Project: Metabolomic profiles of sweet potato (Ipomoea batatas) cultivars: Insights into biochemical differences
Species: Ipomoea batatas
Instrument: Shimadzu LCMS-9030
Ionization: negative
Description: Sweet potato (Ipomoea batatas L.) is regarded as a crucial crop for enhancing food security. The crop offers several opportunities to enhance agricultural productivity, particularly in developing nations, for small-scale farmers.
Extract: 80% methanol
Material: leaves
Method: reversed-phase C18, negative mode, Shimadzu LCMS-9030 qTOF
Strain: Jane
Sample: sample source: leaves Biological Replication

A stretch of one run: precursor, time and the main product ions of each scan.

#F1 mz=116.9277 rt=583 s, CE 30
> 50 %: 100.1677

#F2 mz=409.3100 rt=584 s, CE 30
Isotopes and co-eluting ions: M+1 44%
> 50 %: 409.3134

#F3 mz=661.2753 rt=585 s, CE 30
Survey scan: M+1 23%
> 50 %: 152.9960; 171.0060; 433.2401

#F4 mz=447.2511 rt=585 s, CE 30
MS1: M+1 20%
> 50 %: 279.2325

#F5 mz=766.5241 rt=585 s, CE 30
> 50 %: 730.5527

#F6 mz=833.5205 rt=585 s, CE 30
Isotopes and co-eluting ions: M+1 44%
> 50 %: 833.5179

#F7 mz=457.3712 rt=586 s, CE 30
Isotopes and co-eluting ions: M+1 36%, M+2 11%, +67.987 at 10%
> 50 %: 385.3149
20–50 %: 457.3722
5–20 %: 313.2542; 367.3020

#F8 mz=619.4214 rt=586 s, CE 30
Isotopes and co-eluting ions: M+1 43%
> 50 %: 105.8471

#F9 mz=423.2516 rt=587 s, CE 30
> 50 %: 255.2357

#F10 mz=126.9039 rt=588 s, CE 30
> 50 %: 126.9025

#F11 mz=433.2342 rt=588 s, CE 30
> 50 %: 152.9943

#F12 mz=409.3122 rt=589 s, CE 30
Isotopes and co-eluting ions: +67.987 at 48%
> 50 %: 409.3115
5–20 %: 335.2396

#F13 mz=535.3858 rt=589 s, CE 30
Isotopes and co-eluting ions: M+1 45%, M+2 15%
> 50 %: 489.3795

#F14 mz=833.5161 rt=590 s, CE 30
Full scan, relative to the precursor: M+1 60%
> 50 %: 833.5172
5–20 %: 833.9666

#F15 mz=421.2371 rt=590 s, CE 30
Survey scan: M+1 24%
> 50 %: 110.9842; 185.0196

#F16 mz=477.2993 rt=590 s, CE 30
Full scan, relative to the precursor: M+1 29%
> 50 %: 309.2805

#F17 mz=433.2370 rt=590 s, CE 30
> 50 %: 152.9947

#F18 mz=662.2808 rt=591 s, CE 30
> 50 %: 152.9957; 171.0054; 280.2375

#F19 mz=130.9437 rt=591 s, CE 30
> 50 %: 100.9332

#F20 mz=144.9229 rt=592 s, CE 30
> 50 %: 100.9349

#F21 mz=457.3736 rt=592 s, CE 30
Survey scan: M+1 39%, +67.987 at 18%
> 50 %: 385.3146
20–50 %: 457.3715
5–20 %: 313.2561

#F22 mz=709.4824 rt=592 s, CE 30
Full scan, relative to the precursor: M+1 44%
> 50 %: 279.2358

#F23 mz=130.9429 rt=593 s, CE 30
> 50 %: 100.9326

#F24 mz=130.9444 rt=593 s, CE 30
> 50 %: 100.9317

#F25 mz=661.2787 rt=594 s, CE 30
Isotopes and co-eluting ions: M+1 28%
> 50 %: 152.9958; 171.0058; 433.2366

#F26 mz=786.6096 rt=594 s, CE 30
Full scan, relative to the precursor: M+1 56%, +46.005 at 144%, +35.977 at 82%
> 50 %: 382.3333

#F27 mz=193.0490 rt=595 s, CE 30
> 50 %: 133.0292

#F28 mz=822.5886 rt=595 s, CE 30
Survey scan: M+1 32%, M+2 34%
> 50 %: 786.6124
20–50 %: 822.5873

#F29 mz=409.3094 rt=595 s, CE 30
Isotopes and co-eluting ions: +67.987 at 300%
> 50 %: 409.3120

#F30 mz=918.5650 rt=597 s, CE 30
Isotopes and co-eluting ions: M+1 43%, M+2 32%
> 50 %: 100.9335; 130.9433
5–20 %: 131.1906

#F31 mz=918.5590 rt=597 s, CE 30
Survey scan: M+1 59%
> 50 %: 130.9431
20–50 %: 100.9333

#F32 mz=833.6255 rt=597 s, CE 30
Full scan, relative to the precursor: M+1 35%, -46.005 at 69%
> 50 %: 787.6127
20–50 %: 383.3351

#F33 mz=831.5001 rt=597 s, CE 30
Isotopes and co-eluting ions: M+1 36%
> 50 %: 831.5045
5–20 %: 391.2242

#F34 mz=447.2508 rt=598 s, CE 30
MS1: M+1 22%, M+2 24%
> 50 %: 279.2332

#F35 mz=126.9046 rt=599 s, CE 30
> 50 %: 126.9059

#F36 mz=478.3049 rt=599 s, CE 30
> 50 %: 310.2831
20–50 %: 309.2780
5–20 %: 133.7181

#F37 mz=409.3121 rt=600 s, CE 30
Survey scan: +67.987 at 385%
> 50 %: 409.3119

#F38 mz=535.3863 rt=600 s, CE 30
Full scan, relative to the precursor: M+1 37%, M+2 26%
> 50 %: 489.3842
20–50 %: 394.9068

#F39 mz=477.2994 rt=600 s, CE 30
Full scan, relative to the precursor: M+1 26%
> 50 %: 309.2803
≤ 5 %: 309.4088

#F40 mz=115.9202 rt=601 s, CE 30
> 50 %: 105.7499

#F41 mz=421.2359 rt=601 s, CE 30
> 50 %: 185.0210

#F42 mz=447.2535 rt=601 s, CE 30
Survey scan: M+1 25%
> 50 %: 279.2335

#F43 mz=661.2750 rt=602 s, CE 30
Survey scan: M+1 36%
> 50 %: 152.9961; 171.0059; 433.2370
20–50 %: 661.2780

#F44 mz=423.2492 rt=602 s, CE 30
> 50 %: 255.2330

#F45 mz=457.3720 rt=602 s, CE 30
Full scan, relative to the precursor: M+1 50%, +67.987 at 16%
> 50 %: 385.3131
20–50 %: 313.2573; 457.3713
≤ 5 %: 164.9339

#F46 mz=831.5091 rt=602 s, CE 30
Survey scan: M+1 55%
> 50 %: 831.5064
5–20 %: 391.2193; 553.2806
≤ 5 %: 784.5629

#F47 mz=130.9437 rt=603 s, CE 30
> 50 %: 100.9312

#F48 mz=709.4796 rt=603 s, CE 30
> 50 %: 279.2332

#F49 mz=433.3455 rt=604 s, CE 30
> 50 %: 152.9962
20–50 %: 265.1604; 433.3478

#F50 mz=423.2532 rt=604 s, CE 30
> 50 %: 255.2330

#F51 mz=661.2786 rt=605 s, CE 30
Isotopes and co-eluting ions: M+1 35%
> 50 %: 152.9952; 171.0062
20–50 %: 433.2367; 661.2827

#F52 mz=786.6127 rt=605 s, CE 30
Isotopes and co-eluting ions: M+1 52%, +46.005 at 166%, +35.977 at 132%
> 50 %: 119.0350

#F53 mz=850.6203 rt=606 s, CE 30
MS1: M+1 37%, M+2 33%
> 50 %: 814.6403

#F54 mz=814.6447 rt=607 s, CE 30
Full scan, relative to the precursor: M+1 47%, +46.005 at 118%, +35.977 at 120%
> 50 %: 410.3658; 814.6432

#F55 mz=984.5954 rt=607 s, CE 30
> 50 %: 277.2179; 278.2202
20–50 %: 380.1258; 397.1336; 938.5744
5–20 %: 868.6202

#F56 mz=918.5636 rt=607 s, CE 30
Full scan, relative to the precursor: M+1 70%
> 50 %: 130.9443
20–50 %: 100.9336
5–20 %: 484.9501

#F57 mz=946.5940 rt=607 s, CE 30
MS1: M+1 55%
> 50 %: 130.9434
20–50 %: 100.9320

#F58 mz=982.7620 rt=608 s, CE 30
> 50 %: 277.2175; 278.2200; 379.1247; 397.1354
20–50 %: 380.1282; 398.1400; 657.3517; 658.3529; 676.3618; 936.5851
5–20 %: 415.1475; 675.3619
≤ 5 %: 143.0348

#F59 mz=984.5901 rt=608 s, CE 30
> 50 %: 277.2153; 397.1396; 398.1367
20–50 %: 764.5008

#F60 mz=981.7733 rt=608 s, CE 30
> 50 %: 277.2172; 397.1359
20–50 %: 379.1250; 657.3513; 675.3617
5–20 %: 161.0467; 235.0831; 305.0874; 415.1477; 935.5762
≤ 5 %: 125.0243; 179.0550; 287.0728

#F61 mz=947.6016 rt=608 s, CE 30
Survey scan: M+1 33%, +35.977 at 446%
> 50 %: 130.9443
20–50 %: 100.9333

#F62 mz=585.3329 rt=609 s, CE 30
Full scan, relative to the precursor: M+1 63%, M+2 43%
> 50 %: 159.0841

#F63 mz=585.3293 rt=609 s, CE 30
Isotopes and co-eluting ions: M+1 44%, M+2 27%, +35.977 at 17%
> 50 %: 159.0846

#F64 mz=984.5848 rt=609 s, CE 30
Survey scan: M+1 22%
> 50 %: 277.2169; 278.2210; 399.1404
20–50 %: 397.1348

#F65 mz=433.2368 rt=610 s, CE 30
> 50 %: 152.9948; 265.1577

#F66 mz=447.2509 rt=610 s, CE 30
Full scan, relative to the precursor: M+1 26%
> 50 %: 279.2329

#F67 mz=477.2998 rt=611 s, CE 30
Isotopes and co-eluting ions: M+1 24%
> 50 %: 309.2813

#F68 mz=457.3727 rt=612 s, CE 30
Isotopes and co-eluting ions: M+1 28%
> 50 %: 385.3158
20–50 %: 457.3741
5–20 %: 313.2572
≤ 5 %: 162.9202

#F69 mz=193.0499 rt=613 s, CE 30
> 50 %: 133.0285
20–50 %: 102.9321

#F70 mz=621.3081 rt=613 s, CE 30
> 50 %: 241.5748

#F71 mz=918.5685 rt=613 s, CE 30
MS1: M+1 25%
> 50 %: 130.9435

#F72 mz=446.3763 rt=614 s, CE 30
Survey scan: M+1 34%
> 50 %: 446.3777
5–20 %: 163.0759

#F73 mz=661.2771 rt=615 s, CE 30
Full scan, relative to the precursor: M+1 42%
> 50 %: 152.9947; 171.0060; 433.2382; 661.2787

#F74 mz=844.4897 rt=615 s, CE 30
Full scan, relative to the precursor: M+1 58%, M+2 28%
> 50 %: 130.9438
20–50 %: 100.9329
5–20 %: 761.4039

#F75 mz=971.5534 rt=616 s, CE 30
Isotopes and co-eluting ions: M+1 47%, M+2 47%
> 50 %: 971.5569
5–20 %: 415.0933

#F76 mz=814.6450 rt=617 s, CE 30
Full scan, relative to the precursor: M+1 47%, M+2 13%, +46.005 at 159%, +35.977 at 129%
> 50 %: 410.3635; 814.6410
5–20 %: 211.2993

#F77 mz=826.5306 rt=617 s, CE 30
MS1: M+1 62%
> 50 %: 112.9849

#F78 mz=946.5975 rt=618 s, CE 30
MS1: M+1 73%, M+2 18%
> 50 %: 130.9440
20–50 %: 100.9334
5–20 %: 100.9173

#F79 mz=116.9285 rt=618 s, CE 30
> 50 %: 100.9256

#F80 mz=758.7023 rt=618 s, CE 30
> 50 %: 712.5390
20–50 %: 532.4749
5–20 %: 179.0553; 550.4854
≤ 5 %: 101.0235; 119.0341; 143.0347; 271.2290; 712.6888

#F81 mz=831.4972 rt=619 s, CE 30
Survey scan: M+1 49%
> 50 %: 831.5065
5–20 %: 116.9276

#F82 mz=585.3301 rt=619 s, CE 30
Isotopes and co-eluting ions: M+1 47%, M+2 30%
> 50 %: 159.0846
5–20 %: 316.1338
≤ 5 %: 471.0992; 551.6750

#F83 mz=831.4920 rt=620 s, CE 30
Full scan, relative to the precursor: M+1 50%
> 50 %: 831.5042
20–50 %: 116.9279
5–20 %: 117.9272; 241.0119; 255.2325

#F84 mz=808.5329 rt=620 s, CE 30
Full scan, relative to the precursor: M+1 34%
> 50 %: 297.5765

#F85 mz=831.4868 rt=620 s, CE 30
> 50 %: 116.9279
20–50 %: 241.0123

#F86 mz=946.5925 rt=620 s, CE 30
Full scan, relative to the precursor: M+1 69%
> 50 %: 130.9435
20–50 %: 100.9326
5–20 %: 131.1774
≤ 5 %: 109.7906; 221.1410

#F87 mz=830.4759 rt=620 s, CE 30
> 50 %: 116.9283

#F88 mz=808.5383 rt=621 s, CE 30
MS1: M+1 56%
> 50 %: 712.5361

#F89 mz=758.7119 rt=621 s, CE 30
> 50 %: 712.5386
20–50 %: 532.4739
5–20 %: 113.0234; 119.0346; 179.0555; 550.4847
≤ 5 %: 101.0238; 271.2292

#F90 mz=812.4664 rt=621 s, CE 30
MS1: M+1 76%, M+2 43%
> 50 %: 776.4454; 812.4599
20–50 %: 116.9267; 616.4061
5–20 %: 778.2312

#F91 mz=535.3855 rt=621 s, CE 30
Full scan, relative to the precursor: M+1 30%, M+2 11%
> 50 %: 489.3761; 489.3875
